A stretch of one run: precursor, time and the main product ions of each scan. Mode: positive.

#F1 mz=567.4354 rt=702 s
87.0397 8.6
139.1086 8.8
147.1097 8.5
150.0937 6.2
158.0831 7.6
158.9624 15.3
162.9925 12.0
175.1063 16.7
184.8849 5.8
191.1368 7.0
193.1241 6.0
202.1633 7.7
208.1038 7.6
210.0983 7.7
217.1153 8.9
226.9436 5.8
227.0607 9.5
234.0151 4.9
247.0869 7.0
283.1617 100.0
283.2795 9.9
284.1648 13.7
307.2588 6.6
429.3246 5.4
504.4269 4.9
531.3890 6.0
564.5077 7.0
565.0906 5.1
565.4595 12.0
565.6124 6.8
567.4295 55.2

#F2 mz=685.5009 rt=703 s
135.1123 4.7
141.0860 6.2
162.0979 3.6
164.0823 4.2
184.8842 4.1
196.1069 4.3
218.1042 3.9
233.2328 4.6
235.1248 3.8
262.2091 3.7
262.2495 14.4
273.1705 4.2
315.3085 4.4
343.2494 5.2
363.3490 3.9
371.2127 4.1
375.2080 4.2
375.2552 6.5
377.2345 3.8
378.2243 4.8
401.2266 100.0
402.2304 34.6
403.2390 11.9
404.2419 3.7
437.2766 4.1
443.3459 4.7
475.3007 3.9
530.3475 4.0
619.4735 8.2
665.6256 6.0
666.8011 5.3
681.5554 5.9
682.4138 3.7
682.5605 24.8
683.5352 19.4
685.5018 85.2

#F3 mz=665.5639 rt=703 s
115.0689 9.7
117.0840 5.1
137.0954 4.9
139.0815 5.2
153.1288 4.7
157.0986 4.6
175.1331 11.7
206.1355 7.4
218.9168 5.5
224.1643 7.2
226.9603 4.7
227.1959 30.4
234.1782 5.3
236.1655 4.7
247.1695 4.8
267.1549 12.7
273.1841 4.7
279.2008 5.3
321.2291 6.7
325.1984 7.3
345.2395 5.0
361.2498 7.2
365.1369 19.8
369.2108 6.1
379.2396 5.3
449.7768 4.6
467.3121 5.1
487.3239 5.0
503.4449 5.6
545.8591 5.5
553.3556 4.7
649.0910 5.0
662.4820 7.2
663.4406 11.7
663.5519 100.0
665.5671 65.1

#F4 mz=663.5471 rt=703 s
115.0700 17.4
117.0885 8.7
129.0502 8.7
157.1177 14.9
167.1028 11.6
175.1336 10.7
177.1221 12.6
195.1357 8.9
226.9429 7.2
227.1958 15.0
231.1346 7.8
267.1541 7.8
269.2468 7.4
291.2206 8.9
309.2250 9.3
309.2720 7.5
311.2926 70.0
312.2962 31.7
313.1949 7.5
325.1932 10.7
343.2281 8.4
365.1343 21.3
376.2167 10.8
387.2313 8.7
438.7708 8.2
457.3603 14.9
467.3083 11.3
487.8140 7.0
503.3229 11.2
505.3322 10.1
561.3278 7.2
621.4105 14.1
632.8295 8.9
660.4866 10.3
661.4812 18.2
663.5496 100.0

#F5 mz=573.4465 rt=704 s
95.0814 4.4
104.0027 3.8
145.1040 4.3
158.9592 9.2
163.0034 4.6
195.0906 4.5
200.9522 6.1
221.1461 5.7
227.1965 100.0
228.2036 4.0
233.1134 30.0
233.2229 3.9
234.1121 4.5
234.2339 5.4
241.2109 5.0
255.2279 7.0
259.1543 4.2
261.1424 17.4
269.2279 6.1
269.2526 4.2
283.2610 23.1
284.2497 5.2
285.2449 4.2
287.1570 3.9
291.1923 19.9
309.2824 4.1
311.2987 4.4
335.1935 3.7
337.1013 13.5
337.1555 3.8
365.1346 23.3
453.3883 4.2
457.3710 3.7
571.4382 10.6
571.4975 4.8
573.4460 30.5

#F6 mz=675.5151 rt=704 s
85.0929 2.5
179.0696 2.1
183.2331 2.0
196.1260 2.3
226.9493 5.1
227.1930 2.3
265.1329 3.5
283.2612 20.0
284.2621 5.0
307.2564 3.6
309.2717 3.4
325.2774 3.2
327.3927 2.0
335.2192 4.0
337.1064 31.0
338.1052 4.2
365.1339 100.0
366.1501 4.8
389.2272 8.5
541.4099 2.0
563.3845 2.6
672.4948 2.1
673.4451 2.0
673.5034 10.5
675.5157 24.6

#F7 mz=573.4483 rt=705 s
81.0651 8.1
95.0153 7.8
127.0722 5.7
135.1120 10.0
145.0582 6.9
151.1502 6.9
152.1094 4.3
200.9485 6.1
227.1981 100.0
227.2654 5.5
233.1136 32.6
235.1099 8.3
251.1220 5.4
255.2373 9.3
261.1016 20.3
261.1437 18.5
269.2503 6.1
279.2184 5.5
283.2607 72.8
284.2661 12.5
287.1672 6.2
290.1778 6.8
291.1906 41.7
311.2898 6.7
337.1015 29.4
365.1333 8.2
366.1155 4.3
409.3529 4.8
573.4458 38.5

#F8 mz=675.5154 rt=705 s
89.0573 2.4
100.1112 3.1
115.0719 2.5
121.0943 2.6
135.0724 2.4
226.9513 2.9
227.1319 4.0
227.1968 2.4
243.0895 2.8
244.1653 2.9
246.2339 2.4
247.2021 2.4
283.2651 23.4
284.2613 3.3
307.2568 4.9
315.1133 2.8
325.2688 4.1
337.1028 46.6
338.1074 6.4
359.2099 4.3
360.2221 3.8
361.2313 2.9
365.1343 100.0
365.1957 2.5
366.1313 2.7
377.3498 3.0
389.2322 8.9
390.2425 2.6
395.2549 3.4
415.1579 2.4
417.2498 2.9
438.2961 2.4
563.3936 6.1
672.5085 2.6
673.4985 9.1
675.5134 25.1

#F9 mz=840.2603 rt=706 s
99.0768 22.2
115.0709 26.6
117.0867 48.4
157.1160 14.4
159.1346 16.1
175.1318 62.7
233.1725 55.6
235.1593 14.3
244.1622 25.4
273.1991 12.8
291.2131 19.5
302.2052 19.6
309.2241 12.6
309.2751 14.5
345.2356 14.5
409.2652 12.8
433.3408 100.0
434.3480 23.9
447.2909 19.4
451.3555 29.8
467.3018 19.9
467.8120 13.7
496.3266 19.0
505.3286 17.1
525.8615 14.8
563.3926 13.6
662.6036 13.9
679.4514 29.1
680.6138 40.0
704.6216 26.9
705.6102 22.9
795.5514 13.5
837.6179 25.5
838.6342 19.0
838.6750 14.1
840.2578 15.1

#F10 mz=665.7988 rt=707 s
87.0363 11.3
117.0871 14.4
157.1176 10.4
173.1311 7.9
175.1288 30.3
186.1171 9.5
195.0957 6.9
197.1181 8.5
215.1439 6.9
226.9499 11.2
233.1703 10.1
273.1826 17.6
279.1926 12.6
313.1906 8.9
325.2037 17.0
326.2007 8.1
327.2260 9.2
329.1894 6.9
345.2410 21.0
365.1378 24.9
387.2431 11.4
409.7626 7.2
427.3046 8.7
438.2937 11.9
447.2898 19.9
554.3627 9.6
563.3798 9.2
564.3785 6.7
621.4156 10.1
662.4499 7.8
662.4856 9.5
663.5505 100.0

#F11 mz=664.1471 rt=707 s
115.0702 33.8
117.0886 44.9
157.1176 73.4
175.1304 53.6
176.1305 23.8
183.1007 34.0
226.9434 33.8
233.1678 63.4
267.1567 23.6
283.2627 28.5
301.1948 35.5
311.2914 50.4
312.2930 38.7
317.2064 26.8
325.1925 40.7
349.2531 37.7
363.2525 45.5
365.1286 73.6
369.2454 29.4
387.2390 43.4
389.2472 35.7
438.7880 29.8
445.2652 26.4
446.2776 32.8
447.2958 100.0
457.3531 24.0
467.3159 35.7
496.3379 30.7
563.3765 32.5
619.4000 66.6
621.4239 27.9
659.7801 27.6
661.4802 65.1
661.5247 35.9
662.4352 27.2
662.5038 27.9

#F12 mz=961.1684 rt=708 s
115.0732 23.8
117.0750 9.6
157.1213 10.8
175.1290 16.3
186.1233 44.5
197.1104 14.5
206.1376 16.2
233.1682 19.8
273.1831 10.2
284.7046 9.8
291.2112 10.9
293.2075 10.3
331.2068 11.4
331.2434 10.5
331.7245 10.3
447.2888 14.3
483.2972 9.9
503.3183 10.7
505.3362 17.8
563.3804 14.0
625.4789 10.8
679.4647 10.3
680.4628 10.4
792.5981 17.0
793.5975 10.8
795.5521 20.2
853.5915 10.2
911.6215 17.8
956.7032 11.4
956.7422 13.2
957.7651 18.4
958.1823 37.7
958.6801 51.7
959.1950 43.3
959.6360 19.7
961.1673 100.0

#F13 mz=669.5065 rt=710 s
151.1134 9.9
153.1169 9.0
175.1265 12.4
226.9555 10.8
263.1269 26.8
281.1372 20.6
312.2982 10.1
323.2137 9.8
325.1969 29.9
337.1026 10.0
339.2860 9.1
365.1309 43.3
366.1375 17.4
367.2497 9.7
383.2339 10.4
385.2357 100.0
386.2397 15.7
387.2529 12.5
389.2380 19.0
409.2584 15.9
447.2889 15.7
467.3026 10.0
467.8168 17.5
505.3360 18.6
525.3503 10.9
621.4122 15.9
622.4225 15.3
665.5675 9.6
666.5644 21.8
666.7116 10.7
666.7676 23.4
667.1324 26.0
667.4528 90.6
667.5660 11.8
667.7850 75.2
669.5016 63.7

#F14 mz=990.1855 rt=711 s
99.0754 12.8
101.0895 10.3
117.0861 23.5
157.1176 23.1
215.1545 14.7
234.1637 12.3
235.1526 10.4
251.1866 13.6
271.2166 10.7
291.2119 12.9
302.2073 16.6
311.2137 13.1
331.2282 17.0
331.7233 10.6
332.2521 11.7
360.2405 20.0
360.7357 11.5
389.2399 14.2
447.3165 11.7
476.8326 13.3
505.3332 13.1
534.8621 10.7
563.3750 12.7
592.4226 13.5
621.4064 11.0
621.4749 10.6
679.4514 12.7
737.4933 10.8
853.5791 14.9
985.7313 18.6
986.7102 21.1
987.2019 89.9
987.7103 100.0
988.2094 82.3
988.6711 33.8
990.1884 65.3

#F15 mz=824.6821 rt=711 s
89.0559 7.7
95.0769 8.0
107.0818 8.1
109.0592 9.3
135.1132 8.4
145.0967 9.6
151.0901 10.3
161.1052 10.2
164.0755 8.2
239.1500 9.0
255.2279 100.0
256.2343 25.6
259.1588 10.3
283.2690 10.4
303.2326 8.7
307.2260 7.6
323.1825 7.8
337.0998 20.2
489.4896 8.0
515.4290 8.0
524.3798 13.8
550.3675 9.9
569.4468 9.7
667.7889 10.4
691.5776 13.6
759.5529 8.3
762.5481 8.3
802.8799 10.0
803.5284 11.5
821.6151 14.9
821.6620 22.5
822.2305 18.6
822.5693 11.2
822.6425 12.9
822.7059 12.4
824.6740 41.7

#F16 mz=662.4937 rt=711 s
108.0788 11.9
115.0713 65.1
117.0865 46.1
157.0957 13.2
157.1180 13.3
166.1312 11.8
175.1309 32.3
186.1217 12.4
233.1718 100.0
252.1874 13.1
291.2170 27.8
309.2827 15.4
310.2755 27.8
311.2918 91.1
322.2032 14.3
331.2142 23.9
347.2048 15.8
363.2533 16.3
387.2351 12.3
389.2470 46.1
409.2639 16.3
445.2802 15.7
447.2877 45.0
467.3091 13.0
487.3297 19.3
503.3166 25.4
505.3253 12.9
506.3360 24.4
545.3687 13.8
563.3887 43.2
619.4033 12.8
621.4107 27.6
659.4827 25.5
659.5153 23.7
660.4834 19.3
660.6077 13.9

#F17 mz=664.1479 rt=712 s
99.0753 21.0
115.0711 13.0
117.0876 47.0
157.1184 25.1
175.1301 100.0
197.1173 13.6
209.1146 23.4
233.1709 81.3
234.1773 17.6
244.1655 19.2
267.1566 23.3
273.1822 13.5
291.2139 25.8
311.2929 33.6
312.2957 15.1
331.2114 16.9
363.2504 13.8
365.1333 20.1
379.2437 17.0
380.2446 12.1
381.2500 13.6
387.2327 16.3
389.2487 29.3
409.2668 13.1
438.2892 34.7
445.2727 16.1
447.2878 43.6
448.3036 12.2
467.3074 14.5
496.3349 19.3
505.3312 39.9
561.3569 14.4
563.3779 31.2
619.3976 12.9
621.4255 53.1
622.4276 15.2

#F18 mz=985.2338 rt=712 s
101.0900 16.7
115.0712 18.7
117.0890 49.6
157.1197 37.1
175.1297 61.0
192.1592 19.0
206.1389 19.1
233.1741 36.2
244.1664 40.0
250.2037 15.8
251.1817 17.4
273.1852 38.2
291.2060 24.0
302.2081 16.8
309.2236 24.9
311.2076 17.9
331.2223 29.0
357.7655 23.1
360.2457 19.8
367.2740 16.6
389.2755 14.3
407.2996 32.5
415.8158 16.3
416.3105 23.4
425.3163 16.6
444.8252 14.8
483.3490 29.2
732.5447 14.9
737.4775 14.2
737.5335 14.4
795.5491 26.6
978.6995 23.2
979.1972 15.3
981.7507 19.3
982.7219 31.9
985.2374 100.0

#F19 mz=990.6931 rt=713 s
117.0870 26.1
157.1198 38.8
175.1324 38.1
186.1232 21.9
206.1355 12.1
215.1379 8.7
233.1732 27.5
244.1636 16.6
272.1739 9.2
273.1825 12.7
291.2141 13.9
302.7080 13.4
331.7254 10.2
367.2734 10.6
389.2488 15.4
447.2799 14.5
447.3174 9.9
503.3202 9.9
506.3389 9.4
561.3638 10.9
619.3971 17.5
621.4167 13.6
677.4432 15.1
679.4517 21.7
737.5257 11.9
795.5342 16.2
796.5405 9.1
913.6376 9.6
986.1833 10.6
986.7568 11.6
987.1992 30.3
987.7122 95.3
988.2138 100.0
988.7184 43.4
989.1839 35.2
990.6870 85.5

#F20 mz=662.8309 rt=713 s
99.0762 27.1
115.0745 31.1
117.0868 81.2
119.0803 22.9
157.1173 58.1
173.1128 30.9
175.1313 98.4
186.1193 39.0
233.1709 74.1
244.1623 35.0
255.1488 25.0
267.1557 30.0
273.2002 31.5
291.2070 50.9
309.2764 24.8
310.2812 23.0
311.2919 100.0
349.2594 28.8
363.2501 45.6
389.2476 53.8
390.2518 23.8
409.7699 25.1
437.2819 24.0
438.2851 24.2
438.7934 23.0
446.2773 22.3
447.2894 73.7
461.3771 30.4
467.3113 24.9
505.3303 37.1
525.3550 41.0
561.3624 31.0
563.3786 97.9
621.4256 53.7
622.4203 23.2
660.5380 23.9

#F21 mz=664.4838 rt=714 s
99.0772 13.5
115.0720 15.7
117.0870 69.6
137.1057 18.8
157.1209 33.2
159.1344 14.6
175.1295 100.0
183.1000 12.8
186.1215 36.4
195.1467 24.5
209.1099 14.6
215.1395 29.6
233.1733 31.7
234.1718 19.1
244.1603 15.3
267.1535 11.8
291.2159 27.1
313.1988 18.4
325.1947 15.2
331.2021 11.8
363.2547 24.0
365.1315 17.8
389.2483 37.4
407.3017 11.6
409.2570 11.9
429.2810 14.7
438.2897 12.4
445.2819 18.7
447.2946 85.6
448.2945 14.0
503.3249 11.6
505.3347 60.3
506.3409 16.5
563.3803 40.1
616.4662 13.2
621.4212 55.3

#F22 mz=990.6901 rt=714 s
115.0683 12.4
117.0863 18.8
157.1184 6.6
175.1326 25.5
233.1778 12.4
244.1625 17.1
273.1833 16.4
302.7075 11.3
331.2455 9.9
331.7246 6.7
350.2556 8.1
360.2477 17.2
389.2427 8.2
419.8003 6.3
447.2965 12.8
506.3538 9.0
561.3548 8.6
563.3792 8.2
621.4155 9.6
677.4705 8.9
679.4619 15.4
737.4960 19.9
738.5304 6.9
795.5475 18.2
796.5409 8.7
853.5897 15.7
854.5913 8.8
979.2049 6.4
986.7025 20.7
987.2050 42.1
987.7101 100.0
988.2112 36.6
988.6814 19.9
988.8127 11.2
989.1823 17.7
990.6896 73.9

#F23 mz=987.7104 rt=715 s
99.0734 17.1
115.0697 12.1
117.0853 26.5
157.1208 30.0
159.1384 11.6
175.1299 46.3
187.1264 8.9
215.1430 10.1
233.1720 24.5
244.1616 20.0
273.1864 19.0
291.2141 17.5
299.7256 11.3
302.2055 16.1
331.2377 7.8
357.7675 8.2
407.3021 9.3
444.8384 9.9
447.2884 8.5
465.3415 9.4
483.3602 9.0
563.3790 13.2
599.4293 8.2
621.4177 12.1
674.4988 8.5
679.4534 16.1
719.5098 10.0
737.5003 11.5
738.5012 12.5
795.5493 9.4
854.5995 8.0
984.7415 25.2
985.2390 24.6
985.7267 29.4
986.1911 8.1
987.7137 100.0

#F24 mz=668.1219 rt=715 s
115.0725 27.9
117.0883 23.8
157.1175 28.4
175.1280 43.4
186.1252 35.9
215.1434 18.0
233.1737 44.5
273.1819 19.6
281.1393 19.8
291.2193 20.8
313.1988 16.0
325.1992 15.5
342.2188 25.0
365.1330 51.0
371.2356 17.7
389.2537 62.3
390.2557 21.8
409.2621 19.7
409.7697 16.4
410.2778 13.2
429.2833 15.8
438.2884 19.1
447.2948 58.3
467.3121 23.7
467.8111 20.1
487.3236 14.0
495.3138 17.5
496.3257 33.3
505.3359 52.8
563.3790 27.2
621.4178 36.0
622.4294 19.7
664.5598 16.0
665.5703 55.4
666.5739 69.0
668.1260 100.0

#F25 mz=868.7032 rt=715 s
81.0656 6.6
97.0632 5.7
117.0863 6.1
127.1443 7.0
151.1078 6.7
157.1177 6.3
176.0929 6.4
177.1090 6.6
193.1892 5.5
203.1377 5.5
217.0863 5.7
226.9454 5.7
245.1918 6.4
255.0177 5.4
255.2293 100.0
256.2304 13.6
287.0883 5.5
291.2276 5.8
292.2337 6.7
305.1318 5.6
365.1231 5.8
421.3388 6.7
427.2560 6.2
445.2203 5.9
557.4407 5.5
583.4371 7.1
585.3804 8.5
611.4683 10.3
639.4890 6.0
710.6788 6.7
764.9765 8.1
864.7183 6.5
865.6841 9.7
866.6598 24.2
866.7216 6.3
868.7134 55.5

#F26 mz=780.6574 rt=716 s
130.0936 5.2
133.0809 4.5
157.0957 4.4
161.1303 6.8
171.1368 4.6
177.1131 4.2
184.0700 4.3
231.1372 4.3
235.1410 4.6
241.1429 5.1
255.2283 100.0
256.2344 13.9
257.2404 6.8
258.1877 5.1
259.7804 4.3
266.2271 4.3
267.1036 5.0
270.2303 5.7
276.8676 4.3
283.2637 20.3
291.2020 5.7
297.2791 4.4
312.0860 4.2
323.1815 4.5
345.1691 4.2
389.2490 7.6
397.2787 4.6
409.2183 5.7
439.3250 4.6
445.2975 4.2
495.3376 4.3
747.5497 4.8
777.5883 7.4
778.5686 4.9
778.6395 20.1
778.7097 5.7

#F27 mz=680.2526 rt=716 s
283.2624 7.1
337.1019 49.9
338.1059 8.1
365.1336 100.0
366.1374 23.1
367.1378 2.9

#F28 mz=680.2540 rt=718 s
283.2615 3.8
337.1020 50.3
338.1065 4.8
365.1337 100.0
366.1373 28.1
367.1409 3.0

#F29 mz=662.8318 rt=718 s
99.0782 18.7
117.0861 63.9
118.0904 15.8
157.1178 31.6
175.1303 94.7
176.1321 15.5
186.1198 44.8
233.1728 81.6
255.1528 22.1
291.2111 43.6
309.2746 16.2
311.2943 55.1
312.2974 22.7
313.1926 15.4
331.2047 30.4
349.2608 18.5
351.2165 22.4
389.2503 48.7
407.2948 26.1
409.2650 23.8
429.2756 15.7
438.2837 26.6
438.7889 15.0
447.2928 100.0
448.2986 21.7
467.3091 22.3
487.3206 15.3
505.3326 78.6
506.3368 23.1
525.3521 16.2
554.3783 16.7
561.3510 17.3
563.3774 38.9
564.3790 18.3
621.4139 72.9
622.4190 19.3

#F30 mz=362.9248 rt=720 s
105.0294 75.2
106.0332 11.7
149.0871 9.8
158.9598 12.6
163.0495 8.7
163.0743 100.0
164.0753 33.3
165.0776 8.8
169.0819 8.7
226.9472 10.6
243.0971 12.2
243.1500 6.1
309.2146 6.0
320.1518 7.5
347.1458 6.3
361.1299 6.3
361.2168 9.6

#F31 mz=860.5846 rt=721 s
115.0720 4.1
157.1179 5.5
161.1250 4.1
175.1273 6.7
179.1573 4.2
195.1270 4.7
196.1713 4.2
233.1761 7.6
259.1390 4.5
294.2358 4.3
337.1007 5.1
338.2427 5.0
409.7612 4.2
429.7842 4.4
438.2911 4.2
447.2957 4.7
467.3286 5.3
525.3486 5.0
543.4409 6.8
547.4202 5.5
549.4085 5.0
549.4924 7.0
554.3657 6.0
563.3773 5.8
587.3731 5.1
662.6121 5.1
679.6005 4.4
680.6076 5.6
792.5966 100.0
793.5917 30.1
794.5919 12.4
842.2558 5.1
857.6304 12.6
857.6874 4.4
858.6157 12.4
858.7540 4.7

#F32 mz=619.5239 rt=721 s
109.0969 6.8
187.1401 8.2
191.1315 5.9
210.1329 6.1
255.2294 6.3
261.1453 9.0
270.1924 6.4
271.1353 7.0
275.1354 7.8
275.1605 15.0
277.1412 6.1
283.2612 5.9
288.1998 5.6
303.1640 8.4
305.1682 12.4
305.2453 5.9
306.1829 7.1
307.1677 7.8
310.2834 7.8
311.2880 35.2
312.2932 12.7
313.3087 8.5
319.1875 12.0
321.1998 7.2
333.2004 66.4
334.1990 16.0
335.2045 5.9
337.0964 13.1
340.3364 5.8
365.1316 12.5
396.3706 22.7
397.3735 7.9
435.6551 6.5
616.4916 7.4
617.4772 31.2
619.5215 100.0

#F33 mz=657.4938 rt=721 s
97.0945 10.5
101.1078 8.9
175.1290 33.3
176.1970 10.4
195.1298 9.1
233.1745 14.0
283.2661 9.9
288.1785 8.9
309.2745 100.0
311.2886 32.9
312.2909 10.1
331.2048 8.7
335.2591 8.9
339.0991 16.5
340.1388 8.7
351.9837 9.5
385.2402 9.2
389.2547 15.6
409.2617 8.8
425.3070 15.4
429.2767 13.7
429.7823 10.4
447.2964 11.7
448.2899 16.1
467.3130 20.7
505.3297 15.5
506.3305 9.1
545.3559 13.3
563.3848 16.5
590.5497 14.4
612.4046 12.4
621.4261 12.7
654.4968 13.3
655.4917 30.4
655.5413 16.4
657.5029 38.0

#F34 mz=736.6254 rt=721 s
111.0782 5.3
158.9592 6.0
159.1079 5.0
203.1903 5.2
211.1434 5.2
223.1653 5.3
226.9458 5.7
235.1266 5.4
255.2310 100.0
255.2783 5.7
256.2301 37.8
257.2286 5.5
283.2589 33.4
291.1934 5.7
295.1718 5.0
297.2719 9.2
311.2331 6.8
337.2481 8.1
343.2256 5.3
355.2031 5.6
365.1288 6.5
370.2422 5.5
379.2577 8.8
411.3519 7.5
430.2619 5.5
445.3329 7.5
451.2852 6.3
453.2971 15.7
454.3011 12.0
467.3033 5.8
526.3491 5.2
603.5052 5.3
670.5459 5.5
733.5661 7.5
733.6049 11.4
734.6313 9.5

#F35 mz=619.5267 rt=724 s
109.0966 5.6
110.1021 3.7
145.0978 4.5
159.1081 10.8
171.1067 4.1
180.9931 4.6
187.1477 6.1
199.1438 4.8
209.1109 10.1
211.0930 4.1
252.9745 4.8
261.1469 5.8
269.2432 6.5
275.1632 7.5
277.1417 3.4
303.1922 4.6
305.1694 28.2
306.1673 4.5
309.2737 6.4
310.2907 3.3
311.3011 11.3
312.2914 4.1
319.1855 10.4
333.2012 37.9
334.2038 3.3
395.3595 5.0
397.3737 6.3
398.9278 4.5
412.3580 4.1
416.2797 4.9
418.3298 4.1
532.2166 4.1
616.4606 4.6
617.4839 37.2
617.8804 6.3
619.5212 100.0

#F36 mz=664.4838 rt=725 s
87.0396 16.1
108.0818 16.9
115.0710 38.1
117.0880 93.9
157.1007 18.2
157.1198 27.5
166.1250 19.9
175.1281 97.6
186.1208 63.5
215.1414 32.9
233.1724 100.0
234.1757 14.7
244.1625 36.7
273.1847 36.7
291.2149 44.0
302.2044 22.7
313.2001 18.1
331.2106 20.9
380.2431 37.9
389.2520 71.7
409.2649 33.6
438.2870 26.6
438.7876 16.2
447.2884 99.5
448.3030 14.7
467.3108 28.3
467.8028 18.3
496.8240 15.9
503.3174 19.9
505.3354 75.9
506.3371 24.0
554.3662 15.0
563.3731 60.4
564.3768 26.8
621.4183 52.8
622.4243 24.3

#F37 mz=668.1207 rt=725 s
115.0731 10.6
117.0868 36.3
157.1166 13.2
175.1302 30.8
186.1202 33.5
215.1428 17.2
233.1737 29.2
244.1593 14.9
273.1831 13.1
302.2042 10.6
313.1968 22.4
325.2067 10.6
331.2079 11.0
365.1340 22.1
371.2409 9.1
380.2446 16.7
380.7413 15.7
389.2474 35.7
409.2622 21.9
438.2860 12.1
438.7850 17.0
445.2783 11.7
447.2904 42.6
448.2971 11.6
467.3108 16.1
496.3299 15.8
505.3375 37.2
506.3379 10.9
525.3482 11.9
554.3745 9.9
563.3766 42.7
621.4122 32.9
622.4229 16.5
665.5597 40.4
666.5638 11.5
668.1232 100.0

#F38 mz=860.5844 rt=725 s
149.1282 12.4
158.1244 8.2
174.1366 8.3
178.1574 12.1
186.1209 9.6
217.1894 10.5
233.1711 10.8
250.1512 7.7
295.1537 11.4
337.1113 11.1
345.2504 7.7
368.2697 7.6
392.2490 8.0
425.3627 8.0
447.2868 13.9
467.8098 8.5
495.3371 7.4
523.4366 8.2
525.3459 8.2
554.7068 9.3
577.4210 8.4
594.3342 9.5
612.9223 9.0
678.6029 8.1
681.4611 8.1
696.6205 13.7
720.5092 7.7
792.5945 100.0
793.6011 81.6
794.5992 19.3
802.8934 7.8
815.5734 10.0
857.6015 17.8
857.6605 18.0
857.7377 12.8
858.6240 8.6

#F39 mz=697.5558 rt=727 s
107.0719 6.8
153.1236 6.1
158.9614 6.2
163.0569 7.9
175.0888 6.2
191.1693 8.6
205.1258 7.7
216.9202 6.5
235.1761 8.7
236.1122 5.9
238.1842 6.0
255.2278 9.1
267.1475 7.0
283.2716 11.7
292.2303 10.4
321.1537 8.5
337.0938 16.0
345.2055 6.1
351.3537 6.1
385.1980 7.9
385.2278 10.3
401.2339 7.2
407.2975 6.0
413.2758 8.0
417.2577 9.8
503.3297 6.5
554.3807 5.7
631.4540 15.1
657.4053 6.5
668.9553 6.3
678.6847 5.8
694.5035 9.6
694.6124 8.2
695.5205 16.7
695.5834 26.0
697.5518 100.0

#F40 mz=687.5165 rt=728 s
83.0410 6.8
90.0502 9.0
115.0711 8.1
165.0971 10.6
217.1207 7.6
239.1624 9.1
277.1740 6.9
282.2741 8.1
283.2174 7.2
283.2579 11.7
297.2788 11.2
299.2514 7.2
311.2939 9.4
319.1961 7.6
345.2085 7.8
347.1468 8.6
375.2184 6.9
387.2448 8.4
401.2259 10.1
402.2410 11.0
403.2417 100.0
404.2618 14.7
406.2401 8.0
427.3000 7.0
464.3191 8.6
648.6024 9.5
666.6304 12.6
667.4492 17.8
667.6251 14.4
667.7770 16.0
668.1163 15.2
684.4777 7.3
684.5120 8.6
685.5039 14.3
685.5785 6.8
687.5137 66.6

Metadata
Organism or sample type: Homo sapiens
Acquired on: maXis
Study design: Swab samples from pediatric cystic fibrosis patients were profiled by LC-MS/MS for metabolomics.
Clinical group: pediatric cystic fibrosis
Method: maXis LC-MS/MS
Title: Pediatric CF samples
MassIVE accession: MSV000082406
